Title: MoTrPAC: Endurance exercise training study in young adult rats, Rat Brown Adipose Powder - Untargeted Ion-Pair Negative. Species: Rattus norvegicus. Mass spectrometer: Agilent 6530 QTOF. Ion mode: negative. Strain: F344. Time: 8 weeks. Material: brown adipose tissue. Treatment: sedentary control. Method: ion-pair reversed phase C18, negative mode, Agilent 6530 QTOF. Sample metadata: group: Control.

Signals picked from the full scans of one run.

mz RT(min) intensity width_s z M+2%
512.970 7.81 2.5e3 6 - -
253.968 7.83 6.8e3 7 - -
168.991 7.83 5.9e3 7 - -
222.953 7.83 3.9e3 14 - -
250.993 7.83 2.7e3 4 - -
96.970 7.85 1.1e4 9 - -
338.989 7.85 2.7e3 6 - -
268.917 7.86 2.4e3 6 - -
429.988 7.90 8.7e3 6 - -
515.008 7.90 7.0e3 6 1 13
839.039 7.90 4.8e3 6 - -
583.058 7.90 3.5e3 6 - -
511.035 7.90 3.5e3 6 - -
505.976 7.90 3.3e3 8 - -
861.027 7.90 3.0e3 5 - -
599.985 7.90 3.0e3 6 1 -
441.947 7.90 2.7e3 6 - -
449.057 7.90 2.6e3 5 - -
1163.082 7.90 2.3e3 5 - -
685.010 7.90 2.2e3 6 - -
754.024 7.91 8.9e3 6 1 -
492.984 7.91 8.8e3 7 - -
427.014 7.91 7.9e3 6 1 -
423.969 7.91 7.0e3 6 1 -
386.024 7.91 6.6e3 7 - -
1015.064 7.91 6.4e3 5 1 -
486.967 7.91 5.8e3 7 - -
503.000 7.91 5.4e3 8 - -
748.007 7.91 4.5e3 6 1 -
438.971 7.91 3.8e3 6 - -
1009.048 7.91 3.3e3 6 1 -
509.015 7.91 3.0e3 8 1 -
280.023 7.91 2.8e3 6 - -
691.028 7.91 2.8e3 7 - -
832.985 7.91 2.6e3 6 - -
508.951 7.91 2.4e3 7 - -
1100.043 7.91 2.4e3 5 - -
520.974 7.91 2.3e3 7 - -
483.990 7.91 2.2e3 5 1 -
442.985 7.91 2.1e3 6 - -
302.003 7.93 4.2e3 5 - -
481.014 7.93 3.6e3 8 - -
124.984 7.93 2.8e3 12 - -
524.982 7.93 2.6e3 8 - -
211.001 7.93 2.5e3 5 - -
571.945 7.93 2.4e3 7 - -
577.961 7.95 3.1e3 7 - -
516.960 8.01 2.9e3 4 - -
817.000 8.03 7.9e3 4 - -
733.030 8.03 7.8e3 6 - -
832.012 8.03 3.8e3 5 - -
517.001 8.03 3.8e3 6 - -
748.039 8.05 4.5e3 8 - -
1075.163 8.06 4.3e3 4 - -
832.067 8.08 4.5e3 4 - -
532.006 8.08 3.5e3 12 1 -
466.036 8.08 2.1e3 5 - -
408.006 8.08 2.1e3 8 - -
234.976 8.10 4.1e3 29 - -
214.181 8.11 4.5e3 22 - -
225.926 8.20 6.5e3 24 - -
141.017 8.20 5.1e3 27 - -
161.913 8.20 4.8e3 16 - -
237.951 8.20 2.4e3 23 - -
219.978 8.23 6.3e3 26 - -
301.980 8.23 3.3e3 27 - -
306.051 8.23 2.3e3 4 - -
463.010 8.26 2.7e3 20 - -
381.009 8.28 4.9e3 26 - -
383.984 8.31 3.7e3 26 - -
299.006 8.33 4.4e3 27 - -
222.952 8.33 4.1e3 26 - -
296.082 8.33 2.1e3 5 - -
134.047 8.34 4.1e3 5 - -
356.103 8.34 2.2e3 5 - -
434.071 8.36 4.9e3 6 - -
358.198 8.38 2.8e3 16 - -
143.991 8.39 5.2e3 27 - -
354.133 8.39 3.4e3 7 1 -
401.898 8.39 2.1e3 21 - -
243.899 8.43 2.7e3 23 - -
1051.947 8.46 8.8e3 5 - -
420.042 8.46 3.4e3 6 - -
211.001 8.46 3.2e3 12 - -
321.050 8.48 2.6e3 7 - -
682.128 8.49 6.5e3 5 1 -
680.112 8.49 4.8e3 6 1 -
360.073 8.49 3.9e3 7 - -
1027.175 8.51 3.6e3 6 1 -
529.003 8.51 3.5e3 13 - -
532.044 8.51 2.7e3 10 - -
791.087 8.53 7.5e3 7 1 -
707.137 8.53 6.0e3 6 - -
461.996 8.53 5.5e3 8 - -
1163.104 8.53 4.8e3 9 - -
507.020 8.53 4.5e3 10 1 -
1096.103 8.53 4.5e3 7 1 52
1073.156 8.53 4.0e3 7 2 -
731.079 8.53 3.5e3 9 1 -
816.043 8.53 3.4e3 11 1 -
